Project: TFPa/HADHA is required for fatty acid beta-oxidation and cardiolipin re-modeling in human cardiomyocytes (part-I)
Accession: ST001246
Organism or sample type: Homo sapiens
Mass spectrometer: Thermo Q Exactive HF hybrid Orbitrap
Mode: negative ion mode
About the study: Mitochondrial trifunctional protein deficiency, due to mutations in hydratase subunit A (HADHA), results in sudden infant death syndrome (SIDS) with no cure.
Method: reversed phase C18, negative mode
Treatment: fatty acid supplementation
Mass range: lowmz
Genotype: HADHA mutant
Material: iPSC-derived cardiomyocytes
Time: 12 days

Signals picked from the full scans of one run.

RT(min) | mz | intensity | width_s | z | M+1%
3.87 | 515.3509 | 1.7e5 | 3 | - | -
3.88 | 539.3957 | 8.4e5 | 3 | 1 | 26
3.88 | 525.3798 | 8.3e5 | 2 | 1 | 22
3.88 | 114.9351 | 3.0e5 | 70 | - | -
3.88 | 116.9333 | 1.3e5 | 9 | - | -
3.89 | 869.5352 | 8.3e5 | 3 | 1 | 73
3.89 | 212.9270 | 1.5e5 | 4 | - | -
3.90 | 160.9785 | 1.4e5 | 6 | - | -
3.91 | 877.5222 | 4.6e5 | 3 | 1 | 43
3.91 | 831.5051 | 3.5e5 | 4 | 1 | 62
3.91 | 880.4955 | 1.8e5 | 3 | - | -
3.91 | 863.5066 | 1.7e5 | 3 | - | -
3.91 | 212.0151 | 6.3e5 | 7 | - | -
3.91 | 853.4785 | 1.8e5 | 4 | 1 | 60
3.92 | 881.5211 | 3.7e5 | 4 | 1 | 52
3.93 | 212.1320 | 8.5e5 | 5 | - | -
3.93 | 769.5038 | 4.4e5 | 3 | 1 | 44
3.93 | 461.3638 | 1.2e5 | 2 | - | -
3.93 | 442.3986 | 3.9e5 | 3 | 1 | 24
3.93 | 694.5038 | 2.1e5 | 3 | - | -
3.94 | 116.9273 | 1.2e6 | 6 | - | -
3.94 | 756.4834 | 1.2e5 | 5 | - | -
3.95 | 537.3801 | 6.1e5 | 2 | 1 | 38
3.95 | 1153.7225 | 4.6e5 | 3 | 1 | 69
3.95 | 853.5220 | 3.9e5 | 3 | 1 | 48
3.95 | 523.3642 | 3.8e5 | 2 | 1 | 37
3.95 | 829.4788 | 2.2e5 | 2 | 1 | 54
3.95 | 839.5065 | 1.6e5 | 2 | 1 | 27
3.95 | 192.8798 | 1.2e5 | 3 | - | -
3.96 | 139.0059 | 2.8e5 | 3 | - | -
3.97 | 130.0399 | 3.8e5 | 62 | - | -
3.97 | 806.4989 | 2.1e5 | 4 | - | -
3.97 | 212.9251 | 1.8e5 | 3 | - | -
3.97 | 907.5358 | 8.5e5 | 3 | 1 | 62
3.97 | 325.3112 | 5.5e5 | 3 | 1 | 22
3.97 | 215.8993 | 1.2e5 | 3 | - | -
3.98 | 459.3270 | 1.6e5 | 4 | - | -
3.98 | 211.2295 | 1.5e5 | 5 | - | -
3.98 | 775.5626 | 1.4e5 | 2 | 1 | 27
3.98 | 212.1000 | 1.2e5 | 5 | - | -
3.99 | 590.4202 | 5.2e5 | 3 | 1 | 32
3.99 | 389.3426 | 2.3e5 | 3 | - | -
3.99 | 831.5059 | 1.6e5 | 4 | - | -
4.00 | 933.5515 | 2.0e5 | 4 | 1 | 67
4.00 | 845.5354 | 4.1e5 | 4 | 1 | 64
4.01 | 122.9683 | 3.3e5 | 3 | - | -
4.01 | 135.8937 | 1.7e5 | 4 | - | -
4.01 | 971.4764 | 1.2e5 | 2 | - | -
4.02 | 957.4449 | 8.4e5 | 2 | 1 | 64
4.02 | 939.5233 | 8.2e5 | 3 | 1 | 49
4.02 | 847.5502 | 4.5e5 | 3 | 1 | 47
4.02 | 139.0059 | 4.0e5 | 8 | - | -
4.02 | 925.5084 | 3.8e5 | 3 | 1 | 37
4.02 | 214.3799 | 3.0e5 | 3 | - | -
4.02 | 915.4778 | 1.8e5 | 3 | 1 | 68
4.02 | 809.5107 | 1.8e5 | 4 | - | -
4.02 | 523.4004 | 1.7e5 | 2 | - | -
4.02 | 214.3863 | 1.6e5 | 3 | - | -
4.02 | 214.6308 | 1.5e5 | 3 | - | -
4.02 | 143.0352 | 1.1e5 | 5 | - | -
4.03 | 136.8905 | 5.6e5 | 4 | - | -
4.03 | 212.0217 | 3.8e5 | 5 | - | -
4.03 | 832.5144 | 2.4e5 | 3 | - | -
4.03 | 564.3449 | 1.8e5 | 2 | - | -
4.03 | 171.1018 | 1.4e5 | 3 | - | -
4.04 | 212.0557 | 2.4e5 | 13 | - | -
4.05 | 782.4990 | 8.7e5 | 6 | 1 | 47
4.05 | 719.5355 | 7.5e5 | 3 | 1 | 38
4.06 | 952.5265 | 1.1e5 | 5 | - | -
4.06 | 212.0182 | 8.0e5 | 24 | - | -
4.06 | 212.0556 | 3.3e5 | 8 | - | -
4.06 | 212.0967 | 1.8e5 | 16 | - | -
4.07 | 149.0085 | 1.1e5 | 2 | - | -
4.08 | 983.4611 | 1.2e6 | 3 | 1 | 59
4.08 | 223.0279 | 6.3e5 | 2 | - | -
4.08 | 803.1980 | 4.1e5 | 2 | 1 | 70
4.08 | 921.4598 | 3.8e5 | 3 | 1 | 59
4.08 | 313.0785 | 3.5e5 | 2 | - | -
4.08 | 220.8837 | 3.3e5 | 4 | - | -
4.08 | 240.0584 | 3.0e5 | 2 | - | -
4.08 | 241.0562 | 2.9e5 | 2 | - | -
4.08 | 302.0886 | 2.7e5 | 29 | - | -
4.08 | 220.8906 | 1.9e5 | 3 | - | -
4.08 | 221.1346 | 1.6e5 | 4 | - | -
4.08 | 897.4604 | 1.6e5 | 2 | 1 | 58
4.08 | 359.1535 | 1.6e5 | 5 | - | -
4.08 | 215.8964 | 1.5e5 | 15 | - | -
4.08 | 208.3529 | 1.4e5 | 12 | - | -
4.08 | 658.4001 | 1.2e5 | 9 | - | -
4.09 | 212.1293 | 8.2e5 | 11 | - | -
4.09 | 965.5386 | 4.7e5 | 5 | 1 | 60
4.09 | 666.4512 | 2.3e5 | 3 | - | -
4.09 | 951.5220 | 2.2e5 | 5 | - | -
4.09 | 369.1589 | 1.4e5 | 2 | - | -
4.09 | 383.1746 | 1.3e5 | 2 | - | -
4.09 | 933.4460 | 1.3e5 | 2 | - | -
4.10 | 211.2286 | 1.8e5 | 6 | - | -
4.10 | 941.4943 | 1.7e5 | 3 | - | -
4.10 | 212.9255 | 1.6e5 | 6 | - | -
4.10 | 420.3228 | 1.5e5 | 7 | - | -
4.10 | 345.3163 | 1.3e5 | 4 | - | -
4.10 | 339.2001 | 1.3e5 | 4 | - | -
4.11 | 732.4833 | 8.5e5 | 6 | 1 | 40
4.11 | 407.2959 | 2.6e5 | 2 | - | -
4.11 | 122.9683 | 1.7e5 | 3 | - | -
4.11 | 461.3641 | 1.5e5 | 5 | - | -
4.11 | 134.0712 | 1.2e5 | 4 | - | -
4.11 | 830.4971 | 1.9e5 | 4 | 1 | 64
4.11 | 368.2468 | 1.1e5 | 2 | - | -
4.12 | 136.8905 | 7.7e5 | 2 | - | -
4.12 | 135.8937 | 2.7e5 | 8 | - | -
4.12 | 941.5392 | 2.0e5 | 2 | 1 | 71
4.12 | 780.4810 | 2.0e5 | 5 | 1 | 24
4.12 | 132.8990 | 1.4e5 | 2 | - | -
4.12 | 136.0505 | 1.3e5 | 8 | - | -
4.12 | 719.4883 | 1.3e5 | 4 | 1 | 36
4.12 | 117.9274 | 1.3e5 | 3 | - | -
4.12 | 111.0187 | 1.3e5 | 3 | - | -
4.13 | 847.5506 | 6.0e5 | 4 | 1 | 54
4.14 | 118.0399 | 4.8e5 | 44 | - | -
4.14 | 745.5514 | 8.6e5 | 3 | 1 | 41
4.14 | 769.5037 | 5.2e5 | 3 | 1 | 44
4.14 | 873.5665 | 3.5e5 | 4 | 1 | 51
4.15 | 212.0202 | 6.5e5 | 2 | - | -
4.15 | 735.5229 | 1.3e5 | 3 | - | -
4.15 | 827.5552 | 1.3e5 | 2 | 1 | 30
4.16 | 736.5149 | 8.8e5 | 3 | 1 | 48
4.16 | 722.4993 | 3.6e5 | 3 | 1 | 38
4.16 | 461.3640 | 1.5e5 | 2 | - | -
4.17 | 102.9307 | 2.1e5 | 14 | - | -
4.18 | 121.0395 | 2.1e5 | 21 | - | -
4.19 | 909.5511 | 1.1e6 | 9 | 1 | 49
4.19 | 394.2630 | 4.9e5 | 13 | 1 | 22
4.19 | 139.0059 | 4.1e5 | 8 | - | -
4.19 | 501.3801 | 4.1e5 | 3 | 1 | 30
4.19 | 927.3816 | 3.9e5 | 3 | 1 | 56
4.19 | 555.1713 | 3.4e5 | 2 | - | -
4.19 | 329.1910 | 2.6e5 | 3 | 1 | 17
4.19 | 119.0239 | 2.1e5 | 12 | - | -
4.19 | 199.1698 | 2.1e5 | 4 | - | -
4.19 | 795.5194 | 2.0e5 | 4 | 1 | 43
4.19 | 836.5456 | 1.9e5 | 3 | 1 | 47
4.19 | 465.3259 | 1.7e5 | 13 | - | -
4.19 | 367.2440 | 1.2e6 | 5 | 1 | 19
4.19 | 101.9325 | 7.7e5 | 17 | - | -
4.19 | 745.5045 | 4.5e5 | 4 | 1 | 44
4.19 | 331.2673 | 2.3e5 | 10 | - | -
4.19 | 122.0347 | 1.9e5 | 23 | - | -
4.19 | 160.9786 | 1.3e5 | 3 | - | -
4.19 | 220.0196 | 1.2e5 | 4 | - | -
4.19 | 263.9499 | 1.2e5 | 3 | - | -
4.20 | 146.9649 | 4.2e5 | 6 | - | -
4.20 | 116.9196 | 2.2e5 | 7 | - | -
4.20 | 675.3904 | 1.5e5 | 5 | - | -
4.21 | 445.3689 | 7.7e5 | 3 | 1 | 46
4.21 | 905.5535 | 1.3e5 | 3 | 1 | 60
4.22 | 786.5300 | 8.0e5 | 6 | 1 | 38
4.22 | 648.3711 | 1.2e5 | 5 | - | -
4.22 | 481.3308 | 1.4e5 | 6 | 1 | 25
4.23 | 766.5049 | 1.8e5 | 3 | 1 | 53
4.24 | 735.5668 | 4.5e5 | 4 | 1 | 41
4.24 | 772.5169 | 3.8e5 | 5 | - | -
4.24 | 393.2952 | 1.8e5 | 12 | - | -
4.24 | 107.0238 | 1.7e5 | 20 | - | -
4.24 | 215.8965 | 1.4e5 | 13 | - | -
4.25 | 871.5356 | 8.3e5 | 3 | 1 | 56
4.25 | 771.5192 | 4.1e5 | 4 | - | -
4.25 | 785.5179 | 3.8e5 | 9 | - | -
4.25 | 843.5401 | 3.7e5 | 4 | 1 | 56
4.25 | 721.5511 | 2.4e5 | 3 | 1 | 36
4.25 | 867.5403 | 1.4e5 | 3 | 1 | 33
4.26 | 888.5604 | 1.7e5 | 2 | - | -
4.26 | 171.0665 | 1.5e5 | 5 | - | -
4.26 | 122.9683 | 1.4e5 | 3 | - | -
4.27 | 784.5144 | 7.6e5 | 10 | - | -
4.28 | 798.5313 | 8.4e5 | 5 | 1 | 42
4.28 | 873.4603 | 6.0e5 | 2 | 1 | 63
4.28 | 193.3836 | 1.9e5 | 3 | - | -
4.28 | 841.5225 | 1.3e5 | 2 | - | -
4.28 | 166.0321 | 1.2e5 | 5 | - | -
4.28 | 212.0557 | 2.8e5 | 16 | - | -
4.28 | 855.5374 | 2.3e5 | 4 | 1 | 57
4.28 | 806.5566 | 2.0e5 | 5 | - | -
4.30 | 869.5560 | 9.4e5 | 4 | 1 | 42
4.30 | 417.3377 | 2.5e5 | 3 | - | -
4.30 | 105.0446 | 1.2e5 | 2 | - | -
4.31 | 834.5295 | 1.2e6 | 3 | - | -
4.31 | 833.5204 | 5.3e5 | 3 | - | -
4.31 | 935.5675 | 4.9e5 | 3 | 1 | 49
4.31 | 849.5658 | 2.3e5 | 4 | 1 | 40
4.31 | 738.4844 | 2.3e5 | 2 | - | -
4.31 | 393.2847 | 2.1e5 | 4 | - | -
4.31 | 836.5363 | 2.1e5 | 2 | - | -
4.31 | 451.3107 | 1.7e5 | 5 | - | -
4.31 | 345.1374 | 1.6e5 | 7 | - | -
4.31 | 830.5175 | 1.5e5 | 2 | - | -
4.31 | 137.0344 | 1.4e5 | 2 | - | -
4.31 | 395.2658 | 1.4e5 | 5 | - | -
4.32 | 873.5663 | 2.7e5 | 3 | 1 | 63
4.32 | 146.9649 | 2.5e5 | 3 | - | -
